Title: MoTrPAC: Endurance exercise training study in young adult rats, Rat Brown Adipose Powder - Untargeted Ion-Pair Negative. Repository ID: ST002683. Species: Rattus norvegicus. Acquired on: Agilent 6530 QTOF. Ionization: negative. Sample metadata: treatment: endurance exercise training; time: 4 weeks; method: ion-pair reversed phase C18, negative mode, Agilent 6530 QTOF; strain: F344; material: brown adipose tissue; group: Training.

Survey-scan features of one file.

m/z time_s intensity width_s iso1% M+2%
830.100 689 2.7e4 6 29 10
808.119 690 1.0e5 6 30 12
372.214 692 1.5e4 6 20 -
1122.188 699 3.8e4 6 43 19
1144.170 699 1.5e4 7 45 22
212.979 701 1.6e4 5 - -
725.118 708 1.7e4 8 68 -
402.297 710 2.6e4 8 23 4
399.323 710 2.0e4 8 29 4
217.004 729 1.4e4 11 10 -
836.150 730 2.4e4 6 29 15
225.927 731 2.3e4 19 - -
850.165 748 2.1e4 7 32 14
514.283 758 1.8e4 10 29 14
597.246 758 1.6e4 6 35 -
512.269 759 6.6e4 6 29 -
356.172 790 2.8e4 5 20 -
293.176 791 2.1e4 5 20 -
514.284 807 1.9e5 5 28 9
599.261 807 4.5e4 5 28 10
684.238 807 1.9e4 5 32 -
473.218 808 3.9e4 5 29 5
558.328 808 2.3e4 5 27 -
769.216 808 1.6e4 5 32 -
982.991 809 6.9e5 4 22 4
980.015 809 3.1e5 4 22 -
447.135 816 1.7e4 5 - -
542.333 819 5.7e4 6 32 -
539.359 819 3.1e4 4 - -
448.174 819 1.7e4 5 - -
277.181 821 5.6e4 5 18 -
542.334 827 9.1e5 5 34 7
539.359 827 5.3e5 5 33 8
146.966 827 2.9e4 72 - -
486.876 829 1.3e4 77 - -
498.289 831 1.6e4 5 36 -
656.831 831 1.3e4 70 - -
571.854 833 1.3e4 79 - -
407.280 834 1.5e4 5 30 -
367.212 835 2.0e4 5 23 -
59.014 835 1.8e4 12 - -
499.286 836 1.3e4 6 - -
982.954 844 2.3e4 9 - -
497.149 844 2.2e4 6 30 12
327.184 845 1.5e4 9 - -
982.952 849 2.2e4 34 26 -
741.775 851 1.3e4 15 - -
470.239 852 2.1e4 14 28 15
501.277 853 5.3e4 5 31 9
146.960 853 2.6e4 40 - -
564.269 853 1.8e4 5 32 -
571.827 855 1.4e4 16 - -
265.137 864 2.1e5 5 13 6
529.331 864 3.5e4 5 29 11
350.111 864 2.1e4 5 18 -
297.142 866 3.6e5 9 19 5
467.090 867 2.1e4 10 17 -
561.336 868 4.5e4 9 32 13
382.116 868 4.0e4 8 19 6
552.064 868 2.1e4 10 20 8
637.038 868 1.9e4 10 32 9
354.211 868 1.5e4 7 18 -
722.012 868 1.4e4 10 21 13
806.987 869 1.4e4 10 20 17
124.979 872 7.8e4 45 - -
205.152 872 2.3e4 5 15 -
326.180 873 1.1e5 34 16 -
661.254 876 4.6e4 4 29 8
309.164 876 3.9e4 4 17 -
311.159 878 9.1e5 7 20 6
575.355 878 1.1e5 7 33 12
279.154 878 8.8e4 4 16 4
396.133 878 8.3e4 7 21 -
481.107 878 3.3e4 6 23 9
645.306 878 2.3e4 6 - -
566.083 878 2.2e4 8 - -
730.280 878 1.5e4 6 - -
623.324 879 2.5e4 6 40 18
815.255 879 1.3e4 6 46 23
619.269 880 5.4e4 4 32 8
361.176 880 3.9e4 5 22 12
301.156 880 3.8e4 5 25 9
353.190 881 2.7e4 3 - -
619.289 886 4.1e5 4 32 7
704.266 886 6.4e4 4 34 8
789.243 886 2.7e4 4 35 9
874.221 886 1.8e4 4 31 11
568.269 887 3.6e4 5 38 10
595.290 888 1.6e5 4 30 7
680.267 888 2.8e4 4 33 8
323.190 890 1.9e4 5 17 -
531.273 890 1.4e4 4 26 -
580.117 890 1.4e4 10 22 11
325.185 891 6.7e5 10 - -
589.389 891 7.6e4 11 38 14
410.162 891 5.0e4 11 21 6
520.268 891 2.9e4 5 28 -
495.140 891 1.9e4 11 21 7
450.263 891 1.5e4 5 23 -
555.303 891 1.4e4 5 - -
